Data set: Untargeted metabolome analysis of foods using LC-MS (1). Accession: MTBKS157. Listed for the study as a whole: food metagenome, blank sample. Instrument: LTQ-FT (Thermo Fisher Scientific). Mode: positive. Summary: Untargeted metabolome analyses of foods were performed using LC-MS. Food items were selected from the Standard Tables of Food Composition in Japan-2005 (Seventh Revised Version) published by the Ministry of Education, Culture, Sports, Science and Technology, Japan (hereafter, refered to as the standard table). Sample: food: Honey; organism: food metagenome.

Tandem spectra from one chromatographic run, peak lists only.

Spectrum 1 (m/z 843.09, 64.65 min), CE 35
636.1786 (999)
278.9115 (701)
752.2676 (610)
695.0986 (423)
590.6882 (401)

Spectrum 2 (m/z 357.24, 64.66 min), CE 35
339.2156 (999)
266.9072 (75)
321.3247 (74)
245.0751 (53)
297.2181 (51)

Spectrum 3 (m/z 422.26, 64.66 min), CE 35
404.1140 (999)
369.4449 (412)
224.9017 (278)
386.6610 (229)
279.0076 (194)
251.0602 (178)
405.0874 (171)
196.9871 (129)
373.0099 (112)
261.3204 (91)
380.1703 (89)
264.9845 (88)
301.0856 (74)
158.9373 (73)
191.1723 (73)
274.0114 (70)
309.2540 (67)
267.9142 (62)

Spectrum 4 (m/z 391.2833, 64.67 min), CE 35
343.2468 (999)
242.9941 (879)
374.3017 (843)
149.0499 (810)
363.7197 (764)
279.7905 (661)
186.9865 (610)
215.0982 (447)
331.9820 (424)
126.8410 (401)
362.8448 (351)
357.2701 (349)
167.0283 (258)
138.9008 (237)
361.0844 (235)
375.1299 (232)
251.0125 (223)
307.3520 (211)

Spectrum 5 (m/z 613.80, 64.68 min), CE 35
595.1982 (999)
578.5253 (591)
509.2808 (375)
597.0222 (301)
478.7723 (285)
569.3679 (248)
586.6473 (248)
341.3215 (243)
499.8367 (243)
379.0244 (204)
487.0180 (143)
340.1644 (142)
477.8967 (111)
563.9974 (111)
553.5815 (106)
557.7079 (95)
394.3197 (93)
413.1127 (88)

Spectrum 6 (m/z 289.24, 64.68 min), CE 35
271.0695 (999)
253.1993 (193)
126.9854 (146)
280.1227 (89)
171.1345 (82)
235.1531 (69)
271.9825 (63)
223.0814 (61)

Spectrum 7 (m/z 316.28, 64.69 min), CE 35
302.1844 (999)
298.3221 (173)
285.0124 (159)
165.0764 (53)
288.0518 (45)

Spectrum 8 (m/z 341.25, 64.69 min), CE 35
323.2824 (999)
172.7982 (88)
251.1106 (81)
236.8716 (79)
247.0677 (71)
179.1263 (58)
283.0754 (53)

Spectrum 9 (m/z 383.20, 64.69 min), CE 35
365.3401 (999)
295.0919 (494)
364.7045 (420)
309.1624 (351)
253.3196 (303)
283.0277 (188)
325.1225 (149)
263.1700 (112)
355.4285 (112)
337.3448 (109)
222.9692 (101)
279.3229 (94)
342.9921 (92)
241.0959 (90)
325.7728 (89)
193.0392 (77)
178.0730 (76)
235.0175 (75)

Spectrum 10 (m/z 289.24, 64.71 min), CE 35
271.0074 (999)
280.2355 (214)
253.0271 (192)
126.8810 (100)
200.1222 (84)
199.0052 (64)
223.0955 (48)
229.1930 (41)

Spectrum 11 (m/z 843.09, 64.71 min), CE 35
274.7536 (999)
623.1695 (997)
572.6954 (839)
497.4681 (788)
696.9573 (327)

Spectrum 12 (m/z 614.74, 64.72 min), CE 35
536.8729 (999)
524.0964 (784)
597.4609 (727)
555.3174 (680)
370.0043 (505)
468.4131 (451)
500.0432 (403)
553.4248 (360)
443.1414 (356)
415.1634 (353)
265.3255 (330)
428.3519 (287)
473.4544 (278)
354.2236 (264)
439.2510 (263)
374.7603 (243)
558.3046 (235)
540.8751 (224)

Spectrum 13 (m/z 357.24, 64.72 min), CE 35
339.2905 (999)
321.1698 (107)
315.7104 (40)

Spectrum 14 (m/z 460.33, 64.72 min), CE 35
442.3403 (999)
424.3627 (302)

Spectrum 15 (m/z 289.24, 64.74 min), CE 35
271.0272 (999)
126.9398 (143)
200.2457 (84)
272.0937 (66)
243.2411 (45)

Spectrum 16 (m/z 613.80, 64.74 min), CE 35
595.2562 (999)
326.9831 (544)
605.3108 (423)
269.1983 (413)
577.3896 (384)
591.2509 (334)
442.7472 (322)
540.4154 (298)
257.1941 (280)
541.5133 (267)
596.1862 (263)
339.3981 (247)
311.2651 (197)
554.1433 (180)
315.8415 (172)
437.1786 (166)
505.1362 (156)
579.9003 (138)

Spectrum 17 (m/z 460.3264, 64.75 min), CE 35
442.3067 (999)
424.4398 (517)
406.3783 (97)
414.4203 (64)
381.9550 (54)
397.2952 (53)

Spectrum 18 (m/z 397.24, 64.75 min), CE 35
379.3684 (999)
339.2950 (102)
249.1546 (85)
195.0156 (75)
217.0735 (59)
298.7732 (55)
311.1403 (49)
309.1475 (42)
380.2887 (41)
361.2646 (40)

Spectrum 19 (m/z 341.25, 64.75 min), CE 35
323.2880 (999)
305.1692 (61)
259.2234 (41)

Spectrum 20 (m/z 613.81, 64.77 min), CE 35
568.2332 (999)
576.8307 (961)
327.2790 (787)
311.2057 (631)
443.1383 (560)
297.1417 (466)
345.9595 (367)
596.4685 (343)
433.0495 (303)
438.5043 (175)
595.1931 (162)
442.3226 (139)
317.1946 (110)

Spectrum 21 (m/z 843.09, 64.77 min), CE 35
824.5710 (999)
642.7125 (833)
828.6707 (625)
748.9581 (438)
789.4142 (253)

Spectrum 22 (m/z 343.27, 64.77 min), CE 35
325.3028 (999)
307.3056 (66)
199.0059 (43)
234.9805 (42)

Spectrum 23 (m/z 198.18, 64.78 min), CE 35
179.9925 (999)
163.0301 (538)
120.8973 (383)
96.9717 (355)
107.1268 (354)
114.0888 (336)
168.0134 (313)
83.0315 (304)
80.9727 (293)
79.0139 (279)
110.9947 (222)
156.0434 (201)
125.0226 (173)
86.0372 (155)
123.1523 (149)
139.0826 (146)
154.1470 (145)
170.0041 (143)

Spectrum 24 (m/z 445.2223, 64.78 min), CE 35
427.2579 (999)
398.9224 (912)
338.7824 (368)
296.7457 (346)
346.3799 (239)
401.1205 (210)
327.1907 (209)
212.0707 (204)
323.3375 (197)
186.1847 (176)
283.0373 (173)
373.2028 (163)
431.0358 (154)
165.1259 (140)
314.7869 (138)
321.1174 (129)
357.1743 (128)
299.2227 (126)

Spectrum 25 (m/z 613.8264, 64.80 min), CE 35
595.0681 (999)
596.7226 (427)
586.3983 (419)
469.5065 (367)
523.4006 (321)
426.1940 (256)
443.0883 (256)
532.2087 (249)
427.4749 (237)
571.3929 (221)
397.1301 (198)
303.3008 (151)
556.4857 (135)
559.5480 (134)
567.2015 (120)
429.8196 (88)
241.1339 (81)
432.3085 (75)

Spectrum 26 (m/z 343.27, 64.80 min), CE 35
325.3166 (999)
307.3501 (63)

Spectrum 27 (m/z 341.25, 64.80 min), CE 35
323.3142 (999)
253.0777 (167)
227.9453 (81)
247.0641 (77)
197.1365 (72)
320.0778 (70)
164.8433 (49)
324.1906 (49)
202.8886 (46)
235.1734 (44)

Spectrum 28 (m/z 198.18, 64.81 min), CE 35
179.9570 (999)
96.9926 (576)
110.9305 (481)
82.8672 (452)
120.8879 (330)
127.9881 (302)
114.0165 (281)
92.9599 (256)
168.1140 (185)
163.2035 (152)
107.0024 (151)
135.0266 (127)
154.0439 (126)
96.0265 (120)
170.1307 (108)
78.9546 (99)
150.0037 (87)
180.9135 (81)

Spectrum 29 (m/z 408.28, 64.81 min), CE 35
390.2744 (999)
391.2728 (277)
290.2043 (132)
341.1501 (120)
313.3333 (83)
355.0051 (61)
346.2715 (58)
262.1620 (55)
363.0766 (52)
186.8523 (51)
287.7662 (47)
380.3776 (45)
350.1990 (44)
305.1643 (43)

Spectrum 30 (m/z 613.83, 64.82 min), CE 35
595.0798 (999)
327.2312 (862)
425.6508 (659)
562.4424 (653)
492.9968 (620)
523.2541 (570)
596.3678 (558)
311.3113 (457)
443.4061 (443)
435.2875 (422)
464.1754 (422)
398.9148 (346)
279.1962 (341)
468.1529 (326)
559.1573 (299)
309.1426 (269)
365.7736 (269)
510.2934 (267)

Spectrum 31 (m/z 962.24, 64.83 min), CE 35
866.9152 (999)
944.7216 (414)
943.2686 (349)

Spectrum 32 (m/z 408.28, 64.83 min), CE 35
390.2337 (999)
391.2520 (368)
346.3459 (71)
323.2183 (57)
359.1523 (55)
327.2808 (49)
265.1883 (42)

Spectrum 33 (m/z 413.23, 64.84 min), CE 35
395.3477 (999)
394.6935 (380)
325.1935 (208)
255.0897 (131)
301.0237 (122)
367.1419 (106)
377.4120 (104)
381.1685 (81)
241.1062 (80)
265.1055 (72)
296.3153 (70)
352.1846 (64)
343.0456 (64)
297.3113 (62)
299.1394 (54)
285.2623 (54)
209.1190 (52)
223.1194 (51)

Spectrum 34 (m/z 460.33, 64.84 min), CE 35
442.3057 (999)
424.3835 (393)
406.3670 (46)

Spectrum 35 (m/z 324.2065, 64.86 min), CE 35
268.2489 (999)

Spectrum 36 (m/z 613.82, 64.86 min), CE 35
557.0108 (999)
524.2809 (878)
484.4331 (647)
368.7294 (541)
433.3259 (513)
595.1616 (430)
585.4167 (413)
468.4768 (260)
568.9751 (260)
473.1403 (214)
499.0312 (208)
596.6707 (194)
268.0940 (179)
399.3289 (151)
436.8950 (143)
391.4390 (130)

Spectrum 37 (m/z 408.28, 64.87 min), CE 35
390.3913 (999)
391.2950 (451)
389.7632 (157)
318.2867 (149)
373.2355 (134)
377.4606 (129)
271.2513 (80)
265.1293 (77)
263.3183 (76)
197.1837 (51)
182.8822 (49)

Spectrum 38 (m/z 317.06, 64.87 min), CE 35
302.0994 (999)
260.9253 (175)
161.0873 (66)
257.1176 (47)
299.1741 (42)

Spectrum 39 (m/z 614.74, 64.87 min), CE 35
554.1850 (999)
584.1741 (715)
489.4861 (702)
443.1964 (674)
578.2845 (662)
579.4062 (527)
606.2786 (527)
524.1810 (488)
587.0794 (392)
329.0279 (286)
331.3204 (273)
596.7937 (259)
344.3600 (257)
592.1547 (255)
446.3243 (252)
495.1489 (250)
320.1854 (243)
586.3617 (234)

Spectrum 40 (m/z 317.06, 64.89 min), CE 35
302.0731 (999)
285.1163 (336)
299.2764 (124)
298.2672 (98)
271.0800 (75)
261.0799 (74)
303.1175 (72)
138.9487 (64)
257.1551 (64)
274.1863 (54)

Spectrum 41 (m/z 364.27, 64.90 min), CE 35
346.1838 (999)
321.9965 (773)
238.1750 (730)
262.1942 (612)
347.2121 (577)
336.3038 (431)
237.2292 (365)
275.1703 (320)
279.1770 (281)
203.1281 (224)
265.0920 (217)
294.2356 (200)
210.0711 (192)
263.1801 (190)
320.9112 (140)
254.1513 (136)
274.0565 (114)
148.8634 (97)

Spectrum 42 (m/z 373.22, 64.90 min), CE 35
355.2571 (999)
342.2905 (98)
289.0743 (72)
298.9125 (67)
257.2328 (64)
290.2440 (62)
274.1392 (51)
251.1059 (49)
120.8941 (47)
193.0488 (44)

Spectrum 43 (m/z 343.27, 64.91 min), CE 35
325.3535 (999)
197.0487 (81)

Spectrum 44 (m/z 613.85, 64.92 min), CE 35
595.0837 (999)
596.2085 (662)
525.3974 (650)
356.8386 (611)
582.1048 (518)
388.1402 (495)
437.1297 (412)
532.9717 (371)
511.4710 (343)
492.0372 (334)
577.4393 (310)
441.8612 (268)
599.5255 (248)
602.6252 (241)
265.3240 (231)
443.2515 (230)
532.1680 (221)
586.2017 (219)

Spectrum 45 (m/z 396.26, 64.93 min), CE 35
378.2790 (999)
379.1217 (448)
306.6656 (210)
305.9997 (203)
336.2153 (168)
288.2656 (165)
309.1431 (144)
363.0587 (107)
282.0149 (98)
360.4135 (93)
321.8806 (91)
182.1229 (90)
372.8421 (86)
266.9996 (85)
354.3714 (79)
271.2031 (68)
188.8836 (50)
216.2236 (48)

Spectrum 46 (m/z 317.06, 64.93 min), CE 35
302.0971 (999)
285.0403 (212)
299.2787 (106)
303.1834 (73)
261.2206 (69)
271.0743 (65)
274.0317 (54)
257.0981 (48)
165.0669 (42)

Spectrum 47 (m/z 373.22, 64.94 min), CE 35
355.2398 (999)
324.2035 (62)
267.2310 (47)

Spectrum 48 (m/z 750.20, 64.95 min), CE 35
254.8693 (999)
732.0270 (824)
388.0246 (501)

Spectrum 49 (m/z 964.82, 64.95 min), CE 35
750.8365 (999)
945.8795 (566)
892.1702 (546)
796.2944 (219)

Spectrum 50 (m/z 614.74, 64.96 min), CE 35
596.4262 (999)
411.1884 (441)
524.1651 (433)
597.4630 (293)
445.3737 (246)
451.3086 (238)
365.1973 (234)
581.0219 (206)
553.2177 (190)
452.0981 (183)
578.6264 (177)
375.2288 (151)
401.0941 (143)
583.0037 (142)
309.2891 (140)
555.5668 (133)
499.3083 (112)
313.8020 (103)

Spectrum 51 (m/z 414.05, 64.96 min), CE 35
395.3900 (999)
324.0290 (654)
301.2574 (373)
253.1233 (258)
271.2917 (245)
302.0365 (164)
297.1284 (150)
366.0366 (125)
396.3155 (122)
341.1394 (109)
209.0979 (108)
241.1560 (105)
328.2515 (101)
268.1509 (88)
351.3203 (84)
181.1291 (64)
368.0547 (62)
188.9241 (60)

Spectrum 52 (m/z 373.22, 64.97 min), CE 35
355.1140 (999)
283.2399 (88)
337.1582 (77)
334.0681 (58)
301.3616 (46)
309.2866 (44)
279.3228 (44)

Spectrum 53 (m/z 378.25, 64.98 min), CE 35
360.0497 (999)
361.2032 (402)
288.1086 (300)
343.0816 (210)
324.2320 (185)
289.0468 (157)
342.1641 (134)
226.0464 (130)
309.0755 (129)
221.2073 (121)
197.1363 (111)
133.0617 (103)
216.8222 (94)
311.8878 (65)
330.4033 (61)
366.1248 (57)
369.4575 (50)
227.0663 (46)

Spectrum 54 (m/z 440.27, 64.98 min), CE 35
422.4377 (999)
350.1368 (572)
353.3748 (337)
431.4036 (295)
365.2488 (229)
404.2039 (209)
405.1342 (198)
381.3773 (183)
132.8931 (175)
423.3272 (155)
333.1363 (151)
296.2609 (141)
387.3139 (130)
197.0616 (121)
388.9229 (114)
170.9154 (91)
367.6715 (82)
278.0595 (81)

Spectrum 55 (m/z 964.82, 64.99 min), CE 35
894.9616 (999)
528.2297 (359)
936.2482 (157)
735.2496 (122)

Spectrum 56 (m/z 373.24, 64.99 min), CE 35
355.1732 (999)
283.2598 (117)
337.2389 (114)
326.9008 (101)
281.2905 (56)
338.2027 (52)
356.2466 (52)
279.2161 (46)
265.2500 (45)

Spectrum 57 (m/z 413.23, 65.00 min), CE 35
395.3246 (999)
325.2140 (166)
311.2772 (160)
319.3080 (145)
377.4048 (145)
327.1989 (143)
301.1609 (139)
271.1525 (123)
269.1832 (109)
228.8218 (100)
394.2758 (98)
339.3215 (97)
283.1887 (90)
239.8805 (85)
353.2220 (74)
355.2419 (73)
367.3315 (72)
386.0511 (71)

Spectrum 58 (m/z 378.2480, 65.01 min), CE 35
360.3214 (999)
342.6929 (198)
361.2397 (111)
266.3208 (110)
288.2558 (90)
235.1968 (88)
369.3766 (87)
226.2061 (65)
357.3963 (57)
332.2975 (54)
230.1341 (51)
340.1203 (47)
136.9462 (47)
195.1263 (45)
165.1409 (44)
309.3730 (43)

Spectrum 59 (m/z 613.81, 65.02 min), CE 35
595.2645 (999)
596.2745 (340)
605.5533 (287)
213.0641 (283)
500.9031 (275)
433.0647 (222)
578.0836 (203)
459.5217 (153)
577.1238 (152)
570.6724 (147)
481.3574 (143)
331.1686 (143)
519.7125 (129)
542.3284 (129)
572.7655 (120)
422.2221 (112)
493.0834 (108)
541.6171 (107)

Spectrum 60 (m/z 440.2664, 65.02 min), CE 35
422.2245 (999)
325.2002 (733)
405.3949 (619)
407.4226 (616)
255.2331 (550)
404.4025 (409)
423.1982 (373)
412.2706 (340)
229.2582 (291)
293.1677 (288)
349.8162 (252)
175.1456 (240)
353.4044 (224)
237.2532 (213)
213.1629 (212)
267.1386 (179)
275.0777 (171)
240.9983 (168)

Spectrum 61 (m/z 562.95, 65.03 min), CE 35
544.2537 (999)
533.2614 (283)
501.6017 (274)
383.2209 (258)
545.2640 (238)
478.0154 (225)
546.2069 (211)
473.2255 (189)
400.2538 (177)
375.0601 (164)
337.1029 (140)
527.3914 (137)
495.2249 (105)
516.5812 (88)
376.2989 (87)
503.4554 (85)
445.4194 (81)
437.2900 (78)

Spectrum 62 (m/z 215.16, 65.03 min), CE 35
197.0685 (999)
125.1411 (183)
123.0153 (167)
136.9623 (133)
173.8642 (127)
171.1657 (122)
97.1106 (106)
94.9038 (75)
198.0877 (56)

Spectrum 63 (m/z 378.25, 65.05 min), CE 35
360.1776 (999)
361.0359 (495)
136.8856 (276)
226.0827 (240)
144.8177 (181)
343.1252 (179)
325.2509 (175)
288.2243 (156)
333.0332 (137)
127.1661 (126)
241.1214 (110)
263.1378 (106)
304.1353 (106)
122.9937 (104)
179.2185 (93)
233.1429 (80)
289.1042 (69)
337.0559 (68)

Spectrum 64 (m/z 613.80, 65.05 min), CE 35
398.9760 (999)
493.2009 (912)
523.4894 (703)
595.4177 (702)
474.2288 (669)
415.1187 (637)
596.4569 (607)
524.6882 (496)
462.0982 (410)
578.3412 (321)
452.2966 (309)
576.9633 (289)
508.4431 (233)
456.8165 (216)
472.5072 (215)
561.0416 (187)
453.5375 (180)
489.9634 (176)

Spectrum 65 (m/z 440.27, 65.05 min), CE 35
422.2145 (999)
350.1255 (710)
431.2809 (269)
350.9734 (237)
397.3016 (208)
421.1268 (191)
320.3698 (172)
404.8291 (151)
373.7493 (144)
312.1994 (137)
337.9979 (136)
386.2505 (125)
409.4785 (113)
178.9798 (89)
412.0205 (87)
311.2247 (86)
264.0391 (85)
282.0601 (83)

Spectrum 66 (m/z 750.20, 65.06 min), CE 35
731.6694 (999)
468.3922 (529)
740.8646 (435)
706.4245 (409)
708.2057 (398)
733.1901 (382)
312.3506 (371)
588.3259 (304)
727.1694 (268)
274.0959 (205)
427.2090 (184)
586.0001 (170)
570.4091 (156)
720.2488 (114)

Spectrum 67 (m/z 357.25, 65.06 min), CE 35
339.2789 (999)
321.1965 (80)

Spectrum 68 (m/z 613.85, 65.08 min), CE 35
596.1469 (999)
595.0750 (835)
578.1974 (742)
523.3208 (568)
499.3737 (515)
545.1484 (389)
514.2071 (382)
601.5366 (380)
325.3025 (318)
553.0615 (287)
449.3684 (271)
554.3846 (238)
433.1703 (226)
452.4324 (220)
420.7495 (216)
391.1635 (201)
400.8800 (201)
445.4464 (189)

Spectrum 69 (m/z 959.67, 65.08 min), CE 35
405.2229 (999)
413.0002 (859)
790.4219 (574)
809.8259 (177)
308.9445 (175)

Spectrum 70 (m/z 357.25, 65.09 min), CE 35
339.3190 (999)
321.3784 (113)

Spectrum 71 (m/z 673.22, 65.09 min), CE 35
656.4888 (999)
645.1580 (671)
650.1730 (643)
637.8386 (635)
573.6439 (548)
336.8535 (453)
655.5264 (273)
369.3042 (272)
492.4725 (261)
583.1245 (227)
523.1243 (214)
391.2164 (174)
483.3523 (142)

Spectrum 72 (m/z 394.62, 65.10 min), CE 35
377.2385 (999)
376.1617 (512)
348.2661 (115)
359.1912 (72)
304.3232 (59)
213.1963 (49)
347.0583 (48)
337.2867 (47)
385.2922 (46)
341.3929 (45)
344.3095 (42)
349.2910 (41)

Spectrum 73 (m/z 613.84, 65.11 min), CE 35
595.3766 (999)
596.2421 (758)
451.3107 (447)
556.9191 (313)
450.3063 (286)
443.3080 (278)
348.2675 (246)
523.1257 (205)
419.8013 (200)
494.5928 (177)
307.2922 (163)
562.4648 (158)
432.9235 (146)
568.4644 (120)
330.8782 (114)
569.6201 (112)
594.7086 (106)
577.6276 (106)

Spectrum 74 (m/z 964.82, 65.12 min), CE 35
946.5629 (999)
780.4665 (800)
786.0704 (340)
410.9005 (312)
926.0638 (311)
460.3117 (197)
288.2530 (163)
784.4919 (151)
